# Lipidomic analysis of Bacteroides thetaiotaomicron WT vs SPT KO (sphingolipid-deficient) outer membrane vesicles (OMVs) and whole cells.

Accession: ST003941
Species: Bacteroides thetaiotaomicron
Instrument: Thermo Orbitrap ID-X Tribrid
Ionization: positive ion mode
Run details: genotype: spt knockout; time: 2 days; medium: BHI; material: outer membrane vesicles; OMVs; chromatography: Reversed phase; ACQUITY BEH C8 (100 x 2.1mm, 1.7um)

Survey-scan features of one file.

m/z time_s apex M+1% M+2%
371.211 300 4.1e5 18 -
510.356 300 8.5e5 26 3
300.290 301 4.8e5 18 -
322.272 302 4.7e5 21 -
256.264 304 1.3e6 17 2
466.374 306 8.0e6 27 4
422.348 306 8.3e5 24 3
510.400 306 5.4e6 29 5
554.426 306 3.1e6 29 5
598.453 306 1.8e6 33 6
642.479 306 1.1e6 38 6
686.505 306 5.9e5 38 8
510.356 309 1.4e7 28 4
532.338 309 1.7e6 28 4
329.194 312 5.1e5 - -
349.166 313 9.4e5 20 -
523.404 313 6.9e5 45 -
363.182 313 5.2e5 18 -
613.373 313 4.4e5 34 -
607.356 313 4.0e5 - -
727.275 314 1.3e6 43 12
281.179 314 1.0e6 18 -
313.205 314 7.2e5 28 -
341.200 314 5.1e5 - -
299.189 314 4.9e5 14 -
545.385 314 3.5e5 32 -
995.472 314 3.5e5 - -
654.332 314 1.7e8 37 8
637.305 314 1.0e8 36 7
659.287 314 3.3e7 35 7
695.359 314 1.6e7 34 8
972.482 314 1.2e7 96 -
1290.630 314 9.2e6 82 27
656.810 314 6.1e6 70 -
974.959 314 4.1e6 108 -
1291.132 314 2.7e6 34 -
654.834 314 2.1e6 15 -
675.261 314 1.4e6 38 -
659.789 314 1.2e6 10 -
1331.657 314 8.9e5 77 28
1273.605 314 6.4e5 74 42
668.348 314 5.3e5 48 -
425.153 314 4.4e5 23 -
411.137 314 4.4e5 17 -
582.246 314 3.4e5 29 -
1295.586 314 2.8e6 84 35
977.436 314 1.5e6 114 -
1293.108 314 8.6e5 127 -
696.343 314 8.0e5 40 14
1296.087 314 5.9e5 - -
353.266 315 6.7e5 16 -
581.243 315 5.3e5 - -
989.565 315 4.0e5 53 -
628.500 315 4.7e5 38 7
584.473 316 7.2e5 32 -
540.447 316 1.1e6 30 4
496.421 317 2.2e6 28 4
282.279 317 1.2e6 17 2
304.261 317 4.8e5 20 -
452.395 317 2.4e6 25 3
408.368 317 7.7e5 23 -
391.342 317 3.6e5 26 -
329.194 317 4.7e5 15 6
427.389 323 5.3e5 26 5
408.309 333 1.7e6 23 3
228.196 333 7.6e5 15 -
295.194 338 1.2e6 18 -
551.435 338 9.2e5 32 6
301.211 338 6.5e5 15 -
573.417 338 6.3e5 32 7
377.198 338 5.5e5 20 -
635.387 338 4.8e5 36 6
355.216 338 4.5e5 18 -
641.404 338 4.1e5 36 7
363.182 338 9.9e5 18 -
327.221 338 6.0e5 17 -
475.297 339 2.1e7 31 5
497.279 339 7.6e6 32 5
492.324 339 6.1e6 31 5
519.261 339 2.3e6 30 5
419.235 339 1.8e6 25 4
591.404 339 4.7e5 29 6
363.172 339 4.1e5 20 -
533.350 339 3.0e6 31 5
949.587 339 2.2e6 64 20
971.569 339 1.0e6 63 20
555.332 339 4.0e5 35 -
408.309 341 8.6e5 24 2
228.196 341 5.8e5 16 -
250.178 341 3.5e5 16 -
284.295 343 3.8e5 17 -
645.466 348 3.5e5 73 -
601.440 350 3.6e5 60 -
579.427 350 3.6e5 56 -
349.271 351 3.9e5 20 -
310.310 354 6.2e5 21 -
381.298 354 4.3e6 23 2
341.305 354 3.6e5 23 -
309.210 355 4.6e5 16 -
377.198 355 4.8e5 19 -
523.340 356 3.8e5 33 7
368.425 360 6.8e5 25 2
413.266 365 2.1e6 25 3
391.285 365 8.6e5 23 3
358.308 366 7.3e5 24 -
336.326 366 6.8e5 22 -
393.298 371 4.0e5 25 -
371.316 371 3.5e5 22 -
654.332 372 1.2e6 36 8
659.288 372 6.9e5 34 8
637.306 372 3.7e5 33 7
391.213 380 5.0e5 20 -
323.226 380 4.8e5 20 -
568.470 391 3.9e5 41 6
546.488 392 1.0e6 34 6
338.342 393 4.9e7 24 3
360.324 393 1.9e7 23 3
675.676 393 6.0e6 51 10
697.658 393 3.2e6 46 11
321.315 393 2.3e6 23 2
303.305 393 4.7e5 21 -
778.632 394 2.2e6 51 12
622.444 396 2.1e7 35 7
644.426 396 1.3e6 36 7
293.175 401 4.2e5 22 -
419.316 403 1.5e7 29 4
859.606 403 6.6e6 56 17
457.272 403 7.8e5 33 -
854.651 403 4.7e5 56 19
441.298 403 1.7e7 29 4
275.164 403 3.5e5 17 -
594.413 413 4.8e5 32 7
873.622 414 4.3e5 55 21
455.313 414 2.6e6 29 4
433.331 415 1.7e6 28 4
481.425 417 5.5e5 27 6
741.455 417 3.5e5 37 13
822.503 424 8.7e5 55 16
817.548 424 4.8e5 48 16
340.357 427 1.4e6 22 3
362.339 427 5.1e5 23 -
608.429 431 2.0e6 36 7
503.302 432 1.0e6 26 8
469.329 432 6.3e5 28 5
447.347 432 4.3e5 29 93
366.373 433 8.7e5 26 3
489.334 433 5.8e5 33 11
388.355 433 4.0e5 25 -
670.468 433 3.8e5 51 13
495.441 434 1.7e6 32 5
755.471 434 1.1e6 38 11
793.418 434 4.0e5 39 12
777.453 434 3.8e5 41 11
772.498 434 1.1e6 43 11
801.553 435 2.9e6 53 14
806.508 435 2.3e6 50 14
822.482 435 7.4e5 52 18
622.444 446 1.3e7 36 7
644.426 446 1.0e6 35 8
481.425 446 4.8e5 36 5
728.379 446 4.3e5 36 9
660.391 446 3.8e5 40 7
613.479 449 6.7e5 38 -
509.457 451 2.4e6 35 6
786.513 451 1.7e6 42 11
769.487 451 1.6e6 41 11
807.434 451 5.9e5 42 12
791.469 451 5.3e5 39 12
531.408 453 4.0e5 31 5
553.390 453 4.3e5 36 5
481.473 458 9.9e5 29 5
517.317 462 3.6e5 32 10
495.441 462 9.1e5 29 7
1271.913 462 4.9e5 71 32
636.460 463 2.7e7 37 8
658.442 463 2.5e6 35 7
674.407 463 7.6e5 36 7
742.395 463 6.8e5 38 11
680.424 463 6.5e5 39 8
720.413 463 6.1e5 34 8
507.402 465 6.0e5 30 6
523.472 466 3.3e6 34 6
627.495 466 2.8e6 37 8
800.529 466 2.7e6 41 10
783.502 466 2.3e6 41 10
805.484 466 7.7e5 42 11
821.449 466 7.5e5 45 12
649.476 466 4.5e5 47 -
652.515 471 8.7e5 45 9
540.462 473 5.1e5 36 -
650.476 479 3.0e7 38 8
672.458 479 2.7e6 35 8
509.457 479 9.0e5 35 6
688.423 479 8.4e5 37 8
756.410 479 8.3e5 38 9
1299.944 479 6.4e5 79 31
734.428 479 5.8e5 41 10
748.445 479 3.9e5 36 10
694.440 479 7.8e5 33 -
669.449 479 3.6e5 78 -
521.418 481 3.9e6 34 5
481.425 481 6.5e5 33 7
516.462 481 6.4e5 36 6
641.510 481 1.1e7 41 8
537.488 481 2.5e6 36 6
814.545 481 2.3e6 43 12
663.492 481 2.3e6 38 8
797.518 481 1.8e6 44 12
658.537 481 1.1e6 41 10
679.457 481 9.9e5 35 9
623.500 481 7.6e5 34 9
819.500 481 6.1e5 44 13
835.465 481 6.0e5 45 14
685.474 481 3.5e5 43 8
747.445 482 3.8e5 - -
509.504 491 1.2e7 35 6
531.486 491 2.9e6 31 5
567.557 491 6.0e5 33 7
554.478 492 1.2e6 32 7
708.455 492 6.8e5 43 10
770.426 493 7.1e5 42 10
748.444 493 5.9e5 39 11
683.465 493 4.0e5 80 -
664.491 493 3.1e7 40 9
686.473 493 2.9e6 36 9
1327.976 493 8.7e5 82 32
702.438 493 8.6e5 39 9
523.472 493 8.2e5 34 7
677.508 494 2.7e6 36 8
693.473 494 1.0e6 35 8
1319.010 494 4.8e5 70 35
762.461 494 3.9e5 36 9
655.526 494 1.1e7 40 9
672.552 494 1.4e6 40 10
495.441 494 1.2e6 36 6
637.515 494 6.9e5 43 11
761.460 494 3.5e5 - -
581.454 496 6.8e5 37 7
535.433 497 6.3e6 36 6
530.478 497 1.2e6 - -
1047.878 497 5.3e5 77 29
953.742 497 3.8e5 70 25
536.166 499 8.1e5 35 21
680.547 499 4.3e5 44 11
497.397 500 6.1e5 36 8
568.494 504 2.6e6 37 7
523.520 506 2.1e6 35 5
545.502 506 5.5e5 32 6
690.507 507 1.3e6 39 9
550.629 507 1.2e6 38 8
678.507 508 2.5e7 41 9
700.489 508 2.3e6 39 9
784.441 508 7.4e5 39 8
722.471 508 6.2e5 46 8
537.488 508 5.2e5 36 9
697.481 508 3.4e5 66 -
716.454 509 7.7e5 41 11
762.460 509 6.0e5 37 9
1356.007 509 5.5e5 81 33
549.449 512 7.9e6 35 6
669.542 512 1.4e6 39 10
509.457 512 1.3e6 34 6
544.494 513 2.2e6 32 6
452.364 513 4.5e6 28 4
451.357 513 2.8e6 - -
473.339 513 2.6e6 41 7
923.690 513 4.5e5 70 23
313.274 513 3.7e5 19 -
537.395 515 1.5e6 29 4
515.413 515 1.2e6 33 5
532.440 515 9.0e5 34 6
575.341 518 4.3e5 - -
714.505 520 5.2e5 42 -
692.523 520 6.2e6 43 9
537.535 521 1.3e8 37 7
559.517 521 3.0e7 37 6
1074.063 521 8.2e6 74 28
595.589 521 4.8e6 38 8
1096.045 521 4.6e6 73 30
282.280 521 6.7e5 22 -
575.491 521 6.5e5 39 -
538.514 521 3.5e5 - -
977.825 522 7.7e5 64 17
683.557 523 1.3e6 42 10
609.486 525 7.5e5 42 11
563.465 527 7.0e6 37 6
558.510 527 2.1e6 - -
523.472 527 1.0e6 35 -
299.258 527 6.6e5 18 -
1103.941 527 4.9e5 73 29
981.774 527 3.8e5 67 29
754.620 528 7.5e5 49 12
563.551 532 7.1e5 39 8
663.517 534 4.3e5 38 9
780.635 535 9.3e5 52 15
718.539 535 6.8e5 46 10
551.551 536 6.4e6 39 7
573.533 536 2.0e6 39 7
706.539 536 1.0e6 42 11
577.480 541 6.1e6 38 7
572.525 541 1.8e6 - -
537.488 541 7.3e5 35 7
1131.972 541 3.8e5 71 28
995.789 541 3.5e5 65 25
610.184 542 2.3e6 51 31
565.567 550 2.7e8 40 8
587.549 550 5.3e7 36 7
603.523 550 1.1e6 33 -
1005.857 550 1.0e6 78 25
566.543 550 7.2e5 - -
282.280 550 5.2e5 11 -
1130.126 550 2.5e7 80 33
1152.108 550 1.2e7 81 32
623.620 550 7.1e6 39 7
310.311 550 6.0e5 34 -
1118.019 552 8.5e5 85 33
475.415 552 6.4e6 35 5
531.477 552 1.0e6 36 7
591.496 552 7.3e5 40 8
586.541 552 3.5e5 - -
548.504 553 2.9e7 39 8
553.459 553 1.4e7 38 7
419.352 553 2.6e6 31 3
569.433 553 1.3e6 37 7
971.768 553 5.2e5 75 27
1083.929 553 4.6e5 76 26
663.454 555 1.4e7 47 11
685.436 555 4.3e6 45 11
680.481 555 3.1e6 46 10
721.507 555 6.3e5 52 12
1215.906 555 3.6e5 73 38
591.582 560 7.5e5 39 10
691.549 560 5.8e5 41 9
617.388 561 9.3e5 43 12
579.583 563 5.9e6 39 8
601.565 563 1.9e6 40 8
593.598 576 1.4e8 43 9
615.580 576 3.4e7 41 8
1208.170 576 3.9e6 89 41
651.651 576 3.5e6 41 11
631.554 576 6.4e5 45 -
310.311 576 5.0e5 18 -
1186.188 576 8.3e6 88 38
1033.888 576 6.6e5 61 33
684.203 577 3.0e6 58 40
679.431 579 1.7e6 43 8
701.413 579 1.5e6 43 10
607.614 588 7.1e5 40 8
621.629 600 3.0e6 45 9
643.611 600 9.8e5 42 9
647.459 603 5.4e6 46 10
669.441 603 9.9e5 45 12
685.415 603 4.2e5 49 8
758.222 611 1.8e6 70 50
555.511 637 4.3e5 41 8
832.241 641 1.4e6 77 57
330.337 659 5.6e5 22 -
906.260 669 1.2e6 92 70
797.663 670 3.9e5 56 17
785.663 672 4.1e5 51 17
731.475 673 3.9e5 56 23
811.679 679 5.0e5 51 16
806.724 679 3.6e5 60 19
799.679 681 6.9e5 58 17
794.724 681 5.8e5 52 15
787.679 683 3.9e5 50 -
782.724 683 3.5e5 52 -
825.695 688 7.8e5 55 18
820.739 688 5.6e5 59 18
813.695 689 7.3e5 57 17
808.739 689 6.9e5 48 13
801.695 692 5.7e5 68 16
796.739 692 5.2e5 59 20
980.279 696 1.3e6 86 75
839.710 696 5.6e5 58 16
834.755 696 4.7e5 63 22
827.710 699 9.1e5 53 18
822.755 699 7.5e5 59 16
815.710 700 5.3e5 57 17
810.755 700 4.2e5 56 23
853.726 704 6.4e5 57 19
848.770 704 5.3e5 52 16
841.726 706 5.2e5 59 18
879.742 706 3.8e5 64 -
836.770 707 4.4e5 64 16
829.726 710 6.4e5 65 20
824.771 710 6.0e5 58 18
905.757 711 4.2e5 65 18
855.742 715 5.6e5 60 22
850.786 715 4.7e5 58 19
881.757 720 6.1e5 60 19
876.802 720 4.3e5 60 18
1054.297 724 1.1e6 104 87
902.817 725 6.2e5 61 19
907.773 725 7.3e5 69 23
214.918 740 7.4e5 - -
1128.316 756 7.5e5 107 105
1202.335 794 4.9e5 - -
1203.335 795 6.7e5 89 77
378.924 797 4.5e5 - -
